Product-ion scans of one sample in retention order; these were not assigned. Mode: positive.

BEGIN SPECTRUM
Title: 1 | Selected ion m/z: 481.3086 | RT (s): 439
87.043;301
89.059;1732
90.064;189
109.099;172
131.070;163
133.084;1294
134.087;267
155.104;312
175.100;278
177.112;829
221.142;298
283.263;7793
284.269;1617
309.198;161
439.053;161
481.307;10000
END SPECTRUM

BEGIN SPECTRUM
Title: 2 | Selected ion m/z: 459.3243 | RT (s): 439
81.074;459
89.059;3357
95.087;688
107.061;250
109.099;240
110.106;626
133.086;2190
135.100;250
135.951;365
138.135;292
151.074;271
177.113;1783
221.132;334
245.114;261
266.165;250
268.297;240
283.263;10000
284.271;1857
285.265;521
310.308;542
312.316;355
346.222;334
381.046;271
415.231;240
417.800;313
441.263;365
445.324;375
457.371;751
END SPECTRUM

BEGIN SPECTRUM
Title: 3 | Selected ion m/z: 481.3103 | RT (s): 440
89.060;746
90.067;141
95.086;343
111.073;202
124.080;208
133.085;1339
177.112;599
199.122;154
221.139;195
265.169;237
283.264;6797
284.268;1019
285.269;228
385.001;170
445.727;154
479.331;170
481.308;10000
END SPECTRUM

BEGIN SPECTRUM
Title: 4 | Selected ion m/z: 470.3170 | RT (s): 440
83.083;1270
87.043;613
89.061;1036
96.086;394
109.102;365
135.099;540
137.124;453
139.148;365
151.146;876
156.082;686
166.090;1328
177.113;496
195.126;409
202.022;540
210.113;496
220.215;511
239.238;1504
267.150;409
283.264;10000
284.187;453
284.268;2408
287.259;380
331.175;817
333.189;511
337.713;526
339.252;438
467.539;365
470.323;745
END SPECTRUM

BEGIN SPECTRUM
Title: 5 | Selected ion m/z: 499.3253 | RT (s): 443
95.087;381
119.086;381
155.020;322
169.195;512
177.105;424
209.160;307
216.144;410
261.263;395
262.056;512
268.277;278
269.035;278
283.267;322
301.290;586
309.272;527
319.264;410
321.270;351
379.327;366
382.287;395
392.253;483
394.340;571
451.234;424
458.272;337
479.695;264
497.290;234
497.342;542
497.384;439
499.324;10000
END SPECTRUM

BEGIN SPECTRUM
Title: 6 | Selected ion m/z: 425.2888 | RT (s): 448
145.088;224
151.073;174
192.085;157
332.090;191
336.351;174
337.133;199
375.972;323
417.120;215
420.894;133
423.317;273
425.290;10000
END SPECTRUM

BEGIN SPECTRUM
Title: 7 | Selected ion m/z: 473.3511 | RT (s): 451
87.039;795
95.086;685
115.125;740
133.087;1123
149.134;767
171.833;1315
183.023;575
193.154;986
215.172;876
234.238;740
283.264;10000
284.270;2439
284.808;575
285.224;493
286.129;795
397.235;575
397.323;959
470.314;1260
471.323;3616
471.371;1260
END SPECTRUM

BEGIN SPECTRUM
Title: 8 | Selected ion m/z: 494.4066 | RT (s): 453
283.264;10000
284.267;1827
285.271;306
477.382;966
494.409;577
END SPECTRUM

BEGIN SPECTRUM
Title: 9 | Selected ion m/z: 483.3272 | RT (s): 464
123.114;433
133.085;1082
206.903;476
223.100;563
237.096;433
244.972;498
257.192;411
264.143;693
291.231;476
346.923;433
353.194;541
360.941;433
369.016;1646
370.015;411
387.024;1602
388.018;649
402.004;563
418.183;736
425.339;454
443.199;454
462.082;454
463.358;476
465.361;433
480.545;649
480.713;693
481.197;433
481.353;10000
483.329;7705
END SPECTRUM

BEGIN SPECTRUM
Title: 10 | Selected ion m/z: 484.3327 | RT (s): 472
89.060;528
95.086;423
109.103;528
111.118;493
133.089;475
144.078;616
166.089;475
171.137;423
173.081;387
173.158;563
177.108;563
185.192;563
227.204;423
266.710;546
267.267;862
268.270;951
289.233;493
311.295;10000
312.299;2729
333.203;423
351.195;528
351.709;493
366.233;546
421.253;511
428.933;511
439.311;405
481.265;493
481.555;845
END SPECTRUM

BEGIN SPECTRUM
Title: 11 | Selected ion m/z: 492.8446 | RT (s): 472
80.055;209
87.042;335
89.059;1437
111.073;258
117.084;202
123.120;237
131.070;377
133.085;1158
137.136;223
144.084;342
155.101;579
166.092;216
168.108;314
175.096;363
177.111;1255
178.111;209
190.124;202
195.096;244
221.141;698
257.820;202
268.290;244
279.180;279
298.277;321
311.294;10000
312.298;1450
313.300;223
335.083;237
484.335;460
END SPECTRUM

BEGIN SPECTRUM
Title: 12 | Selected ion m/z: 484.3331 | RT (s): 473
81.030;541
86.103;329
89.059;1436
93.074;282
101.098;412
109.099;553
115.110;694
127.148;377
137.131;377
167.089;353
176.138;294
177.113;623
179.181;353
185.134;353
188.105;306
232.135;906
267.270;635
290.182;400
311.296;10000
312.300;3352
377.221;647
378.198;435
417.380;306
464.407;471
481.272;482
481.353;1259
482.353;1082
482.498;565
END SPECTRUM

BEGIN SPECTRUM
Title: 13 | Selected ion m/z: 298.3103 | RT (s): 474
83.086;154
88.075;446
89.061;212
97.103;483
99.117;198
102.092;212
113.136;264
116.113;234
125.098;205
158.153;190
186.184;176
221.225;249
256.265;7041
257.230;249
257.270;1735
258.264;205
263.202;154
269.299;176
280.294;227
282.318;205
296.164;154
298.312;10000
END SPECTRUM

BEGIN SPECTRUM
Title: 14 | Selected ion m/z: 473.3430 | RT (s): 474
87.044;368
89.058;2576
97.096;368
99.116;260
114.074;341
117.091;754
124.081;368
126.150;269
133.086;1534
155.102;323
175.091;242
177.109;709
178.114;242
199.118;359
219.124;359
221.187;278
233.180;602
263.149;269
265.158;242
283.158;287
296.331;242
307.182;269
310.197;341
311.295;10000
312.300;2703
367.270;251
459.267;332
471.318;512
END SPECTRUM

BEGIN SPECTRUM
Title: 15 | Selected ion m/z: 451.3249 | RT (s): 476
89.058;5552
109.102;828
113.057;655
121.100;724
131.071;1655
133.086;4275
134.088;793
177.113;3760
183.179;2620
199.110;586
204.106;1207
239.114;1035
267.180;690
267.278;1483
297.278;828
299.254;862
311.294;10000
312.298;1724
374.214;1069
449.124;1104
END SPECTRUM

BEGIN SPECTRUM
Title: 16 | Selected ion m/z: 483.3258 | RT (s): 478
81.030;922
87.045;2123
98.071;838
99.078;978
115.111;838
128.964;726
133.087;726
167.018;1145
173.152;838
177.093;587
188.104;698
192.949;615
203.987;1312
239.262;838
255.228;643
283.185;1145
334.746;559
344.824;782
351.191;643
407.765;587
435.256;810
480.562;1006
481.261;1620
481.343;1984
481.414;643
481.578;754
483.330;10000
END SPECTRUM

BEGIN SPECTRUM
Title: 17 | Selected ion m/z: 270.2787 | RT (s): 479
115.051;659
173.130;329
222.963;617
240.229;576
270.281;10000
END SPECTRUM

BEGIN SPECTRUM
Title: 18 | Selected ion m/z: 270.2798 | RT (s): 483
83.084;5000
98.099;7647
172.170;6176
191.192;10000
253.271;5588
END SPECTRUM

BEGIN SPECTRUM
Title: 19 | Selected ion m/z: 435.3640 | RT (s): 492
98.983;10000
116.998;961
119.083;370
161.119;345
194.997;431
197.013;517
198.989;751
210.986;246
212.991;246
228.995;234
242.280;308
267.068;234
267.172;234
280.239;308
297.153;308
311.304;394
312.296;308
320.298;296
364.222;222
367.186;308
375.360;345
424.874;259
433.298;1416
END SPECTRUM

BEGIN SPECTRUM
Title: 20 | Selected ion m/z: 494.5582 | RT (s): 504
81.031;3635
95.086;3635
97.098;2500
98.986;2954
103.037;2272
125.121;2840
147.115;3977
157.126;3521
188.111;3863
241.175;2386
257.224;2272
267.172;2954
325.308;10000
363.027;3295
433.337;5114
438.192;3635
465.386;3635
476.403;2045
END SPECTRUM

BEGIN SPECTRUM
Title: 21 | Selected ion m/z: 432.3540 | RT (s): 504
90.978;889
98.985;10000
113.132;798
116.994;2117
128.152;859
134.091;889
149.058;675
151.076;2056
164.082;1779
175.072;981
179.143;644
191.106;4663
197.009;2639
198.012;1411
213.014;1595
213.995;736
214.990;1135
228.991;1104
238.036;951
267.178;828
325.304;859
351.186;706
363.169;981
379.152;736
414.318;1013
415.364;675
428.485;828
430.314;767
END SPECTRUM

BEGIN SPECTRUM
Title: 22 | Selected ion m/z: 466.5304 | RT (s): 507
103.079;1066
175.105;659
195.136;878
225.047;721
227.202;627
267.228;690
283.178;753
299.051;533
300.059;878
319.193;847
347.309;878
351.182;596
370.191;941
425.060;753
425.306;690
447.377;721
450.262;502
450.381;659
466.535;10000
END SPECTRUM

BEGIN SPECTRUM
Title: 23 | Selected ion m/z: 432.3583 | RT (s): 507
87.042;427
95.086;607
98.984;10000
133.107;674
137.011;404
161.058;472
164.090;652
180.985;472
190.900;404
195.000;764
196.996;1056
198.014;1349
213.017;696
214.970;607
216.986;787
219.026;562
229.005;427
267.094;539
284.087;404
299.199;359
326.267;584
341.212;494
355.345;472
389.048;382
413.355;719
430.301;742
430.529;427
432.356;1505
END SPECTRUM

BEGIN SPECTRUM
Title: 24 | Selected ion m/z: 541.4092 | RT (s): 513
87.043;723
99.115;468
117.093;723
165.094;490
175.136;1042
180.993;511
199.133;617
203.133;723
207.126;702
215.089;723
222.077;596
256.265;830
271.966;511
272.172;532
282.278;723
283.280;1404
285.002;532
297.132;468
311.286;1340
312.300;511
366.352;1000
372.110;723
411.328;574
506.943;511
538.531;1787
539.402;1702
539.541;1000
541.413;10000
END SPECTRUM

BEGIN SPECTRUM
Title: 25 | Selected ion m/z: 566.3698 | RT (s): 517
87.044;1331
113.064;736
115.109;760
117.090;1021
123.114;927
133.102;689
171.113;665
175.131;1045
195.807;736
199.173;807
227.201;5176
255.239;665
281.285;713
282.283;4465
299.302;1853
310.311;3040
312.302;713
327.334;1045
327.815;665
373.201;760
447.346;784
553.455;665
559.374;807
563.355;998
563.393;760
564.439;784
564.557;713
566.371;10000
END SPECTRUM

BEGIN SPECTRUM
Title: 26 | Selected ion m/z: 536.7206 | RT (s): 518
87.044;1045
117.091;7285
166.127;925
175.135;4119
178.116;985
186.122;2686
215.143;2537
224.070;985
233.174;2209
235.182;1075
244.165;1134
259.855;1373
273.201;1045
273.700;1731
281.290;1433
282.279;8838
283.282;2805
284.292;1403
299.062;1134
299.296;1254
339.326;10000
340.329;2537
345.256;925
355.079;1164
357.068;1343
371.249;1373
407.295;1254
533.355;1343
END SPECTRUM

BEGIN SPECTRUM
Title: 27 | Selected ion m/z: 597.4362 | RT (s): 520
81.031;199
87.047;208
99.079;224
101.094;96
115.111;804
117.054;170
117.090;663
133.085;137
145.084;157
166.132;105
173.156;595
175.134;291
185.132;139
186.125;204
200.125;114
203.123;199
214.153;320
227.195;152
231.193;152
243.178;235
264.179;98
312.293;98
356.082;107
404.775;103
594.492;107
594.604;175
595.414;121
597.434;10000
END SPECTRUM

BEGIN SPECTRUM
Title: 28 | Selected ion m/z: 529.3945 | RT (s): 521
78.062;1481
87.040;1722
101.083;1027
108.086;2810
115.074;2477
117.091;10000
118.091;936
119.088;815
142.027;695
146.114;1148
157.120;665
163.111;846
167.142;1752
175.135;3655
176.139;1027
177.113;786
233.176;2448
291.225;634
292.218;665
299.267;695
307.080;1481
309.166;1208
351.100;665
362.211;755
367.276;1420
425.309;695
483.359;695
527.394;1782
END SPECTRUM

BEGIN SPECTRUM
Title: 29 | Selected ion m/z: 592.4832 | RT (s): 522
86.061;1672
95.087;1115
99.084;1180
115.113;3081
116.077;1443
117.056;1803
117.091;6162
123.080;1246
133.084;1935
162.119;1246
171.117;1049
171.140;5244
173.155;3018
175.134;5903
199.169;8428
202.117;1082
203.165;1213
227.203;10000
233.181;1836
255.229;2983
291.217;1213
310.311;7412
311.282;1213
311.316;2000
334.245;1672
526.338;1082
589.357;1573
592.485;7114
END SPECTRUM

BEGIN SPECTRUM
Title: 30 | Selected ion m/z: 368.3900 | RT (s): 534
85.100;694
95.048;631
97.105;947
109.080;536
109.105;1294
144.139;1545
167.060;599
183.187;662
184.166;726
200.209;820
309.206;662
310.309;789
349.361;789
351.334;568
358.292;947
366.370;2649
368.391;10000
END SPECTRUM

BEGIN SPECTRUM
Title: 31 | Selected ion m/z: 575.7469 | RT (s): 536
81.032;1219
99.079;2289
117.090;10000
126.043;846
146.111;771
162.910;895
166.127;1692
175.133;5322
186.098;1119
186.125;2015
187.126;771
201.813;846
204.151;1194
214.140;1990
215.147;2313
233.174;870
244.171;1766
258.145;1045
265.215;771
291.217;895
310.314;945
319.123;1219
320.738;796
340.347;995
394.218;821
407.285;995
447.326;995
573.382;1343
END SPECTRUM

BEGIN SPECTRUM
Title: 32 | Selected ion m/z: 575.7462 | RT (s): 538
77.057;1389
81.031;3625
101.095;1268
115.072;1692
117.091;10000
118.090;1118
137.108;1481
140.068;1118
146.109;2024
175.133;9033
186.125;9424
206.139;1329
215.144;4048
233.174;4531
244.167;1510
261.706;1208
282.279;1843
291.213;2871
320.236;1722
349.261;1813
371.243;1813
389.271;1360
447.287;1148
545.362;1118
557.454;1389
573.047;1238
573.367;3081
573.431;1178
END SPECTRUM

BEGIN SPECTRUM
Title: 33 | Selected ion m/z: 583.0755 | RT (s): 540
81.030;4966
89.061;2925
101.095;4829
117.089;10000
124.082;2722
165.130;3333
186.126;6528
215.142;6465
216.141;3809
228.818;2517
233.174;3538
244.157;4558
255.153;2788
255.237;8501
273.196;2722
280.263;2654
282.282;4897
283.277;3264
310.306;5103
329.180;3401
343.332;2380
379.245;2722
407.306;2380
437.280;2517
516.339;3877
580.389;6597
580.551;4695
580.893;6465
END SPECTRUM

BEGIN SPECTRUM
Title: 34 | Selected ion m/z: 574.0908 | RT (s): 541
79.067;857
81.033;3142
81.071;762
99.082;1381
108.085;1976
115.072;905
116.075;952
117.090;10000
166.127;2190
175.132;5547
186.130;2238
200.125;857
204.153;1619
215.143;833
233.171;2262
244.166;2072
255.157;1453
273.182;786
291.220;833
313.194;1405
331.213;786
371.250;786
390.272;1024
447.291;905
505.341;952
557.455;881
571.419;976
572.395;1143
END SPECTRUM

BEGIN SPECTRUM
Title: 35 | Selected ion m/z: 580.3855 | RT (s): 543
81.030;2173
87.043;1012
97.107;1220
117.091;2917
118.096;1428
133.090;1250
186.122;2053
191.074;923
215.166;893
248.159;893
282.278;1786
283.281;1071
292.223;1101
297.281;1131
308.290;1726
314.306;1250
331.205;1220
345.236;923
447.290;1042
516.347;893
560.731;923
562.514;1250
564.536;3691
577.445;1101
578.563;893
580.390;10000
END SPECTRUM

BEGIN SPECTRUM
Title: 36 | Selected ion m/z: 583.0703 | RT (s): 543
81.033;941
97.063;970
117.092;2471
175.133;2323
186.122;941
200.127;853
215.146;853
244.169;2089
246.229;853
284.306;1147
310.317;1471
313.280;1353
331.213;2059
340.245;1206
380.250;941
389.266;1000
438.783;1088
467.837;1471
468.314;1353
495.319;912
517.976;853
537.531;1088
580.390;7734
580.525;1000
580.754;1030
580.888;10000
581.289;1442
581.360;1647
END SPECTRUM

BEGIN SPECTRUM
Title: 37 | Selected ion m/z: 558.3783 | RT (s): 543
87.043;5439
88.047;1658
90.061;1191
113.091;1399
124.088;8237
125.092;1399
146.112;1606
163.109;1191
171.110;1295
173.121;1295
179.147;1191
181.199;1088
215.152;1710
225.042;1450
238.223;1295
239.151;1606
251.188;1243
255.231;7876
355.175;1761
365.368;1295
469.345;2590
503.296;1348
503.339;4041
515.985;1450
555.403;2073
555.545;3005
556.522;1399
558.370;10000
END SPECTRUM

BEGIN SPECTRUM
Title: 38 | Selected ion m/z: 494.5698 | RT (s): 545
85.099;659
87.041;773
98.953;727
98.984;10000
116.991;1273
139.146;386
171.116;545
202.790;841
203.128;545
208.055;818
229.039;455
240.153;455
254.246;500
267.168;386
283.175;818
285.287;523
297.155;591
311.289;727
311.981;455
429.367;477
435.365;1909
441.851;614
450.964;477
451.361;636
453.338;455
457.350;386
470.817;636
475.443;500
END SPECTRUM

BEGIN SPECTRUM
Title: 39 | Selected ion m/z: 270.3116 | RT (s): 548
99.117;786
101.070;629
111.047;1289
230.134;723
251.194;1132
270.315;10000
END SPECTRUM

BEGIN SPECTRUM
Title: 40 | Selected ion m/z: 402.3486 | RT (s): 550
109.104;380
112.119;275
118.078;486
127.110;232
134.083;264
136.051;422
137.061;2355
138.067;665
149.063;412
149.099;211
150.059;327
177.091;1953
178.093;222
189.165;211
190.060;275
190.905;179
191.108;253
205.106;243
206.128;317
245.092;232
290.223;264
301.172;285
323.954;243
367.199;359
400.266;243
400.308;275
400.372;190
402.351;10000
END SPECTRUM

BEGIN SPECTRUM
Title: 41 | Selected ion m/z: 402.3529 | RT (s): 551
123.042;593
137.039;989
137.061;2175
138.069;1045
150.082;1243
177.093;932
191.112;1045
195.115;649
208.911;565
236.141;791
267.271;537
284.799;508
288.154;593
299.085;706
325.191;593
329.233;819
355.214;1271
368.311;819
400.226;819
400.271;1158
400.305;2260
402.350;10000
END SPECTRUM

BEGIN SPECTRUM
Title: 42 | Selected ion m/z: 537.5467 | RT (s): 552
87.043;3247
93.068;984
110.076;1213
132.012;853
149.047;1115
198.913;1968
199.912;1115
201.129;1016
223.059;1803
233.181;951
233.224;1049
270.141;951
280.219;984
281.260;918
281.295;1115
282.282;10000
283.282;2197
284.294;2164
285.017;1147
299.304;2164
311.289;1115
334.733;918
389.194;984
479.216;1180
517.469;885
534.341;951
535.324;984
535.438;918
END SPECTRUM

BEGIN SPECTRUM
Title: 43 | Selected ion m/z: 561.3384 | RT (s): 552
84.042;1838
87.047;696
98.988;668
125.094;1393
167.053;1086
227.201;4067
233.167;668
255.231;891
281.294;2869
282.280;9385
283.270;947
284.291;836
299.306;2590
302.207;919
305.246;724
309.330;3481
310.311;10000
363.125;696
393.792;641
484.181;724
512.489;891
513.303;668
515.326;1615
516.318;1421
542.504;780
558.307;724
558.468;780
559.379;8467
END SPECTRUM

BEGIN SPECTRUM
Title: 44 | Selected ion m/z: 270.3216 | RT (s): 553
81.071;8158
125.092;7633
129.078;6056
156.011;6581
169.163;6842
190.092;6316
193.173;7372
227.262;10000
230.137;7107
END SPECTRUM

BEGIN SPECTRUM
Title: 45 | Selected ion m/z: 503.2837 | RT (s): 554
116.996;786
152.155;936
234.184;967
236.059;604
247.233;997
283.262;514
311.296;544
315.182;846
325.171;544
415.201;514
417.269;544
437.181;997
457.283;725
458.286;1118
483.237;1118
500.375;876
501.309;1602
501.372;1238
501.412;815
503.286;10000
END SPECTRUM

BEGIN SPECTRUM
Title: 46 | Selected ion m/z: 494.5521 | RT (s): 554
87.048;1122
98.985;10000
121.098;1355
132.092;982
133.087;1168
197.072;1075
214.251;982
241.213;1122
251.109;1215
254.168;1215
267.142;1449
267.169;3178
269.128;1262
270.321;935
282.827;1168
283.178;1449
347.823;1168
384.744;1028
435.362;3646
436.365;1496
451.352;1729
453.334;1776
454.340;1636
457.353;935
458.362;1215
465.368;888
477.217;841
492.662;1075
END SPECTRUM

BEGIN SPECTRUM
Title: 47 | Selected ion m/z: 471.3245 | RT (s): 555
98.987;10000
269.282;4444
287.208;4444
362.114;4444
363.179;7781
380.313;5833
458.945;4723
469.225;5000
END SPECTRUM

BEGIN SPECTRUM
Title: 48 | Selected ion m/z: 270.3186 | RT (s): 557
90.059;771
143.046;540
223.068;668
229.107;617
251.207;591
270.317;10000
END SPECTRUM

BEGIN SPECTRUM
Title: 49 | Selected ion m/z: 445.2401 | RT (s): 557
159.115;469
203.136;796
205.098;735
248.017;408
255.234;408
341.205;816
361.013;367
398.379;388
399.237;1470
427.240;510
431.135;388
442.389;367
443.289;1775
443.332;3918
445.240;10000
END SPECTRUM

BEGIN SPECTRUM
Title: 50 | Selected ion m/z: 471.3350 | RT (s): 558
80.948;395
91.075;620
101.098;564
154.168;714
155.143;395
191.103;301
195.124;432
269.205;320
301.257;620
425.287;338
461.895;376
468.179;714
468.540;338
468.974;357
469.169;714
469.222;376
469.328;432
471.329;10000
END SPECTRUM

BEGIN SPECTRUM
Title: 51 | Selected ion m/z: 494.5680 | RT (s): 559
98.984;3442
113.060;558
116.996;519
133.086;1192
139.144;558
187.036;385
193.191;481
203.125;423
219.208;404
227.165;461
236.245;1289
238.100;769
253.178;596
256.261;519
267.175;807
284.290;615
317.172;481
381.184;423
387.234;538
391.331;558
400.249;423
435.368;1307
436.357;538
450.177;712
457.340;904
491.304;423
492.474;635
494.563;10000
END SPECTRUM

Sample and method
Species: Homo sapiens
Instrument: maXis impact HD
Run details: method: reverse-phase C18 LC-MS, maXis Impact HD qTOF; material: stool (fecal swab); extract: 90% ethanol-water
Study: American Gut Phase 1 - Metabolomics
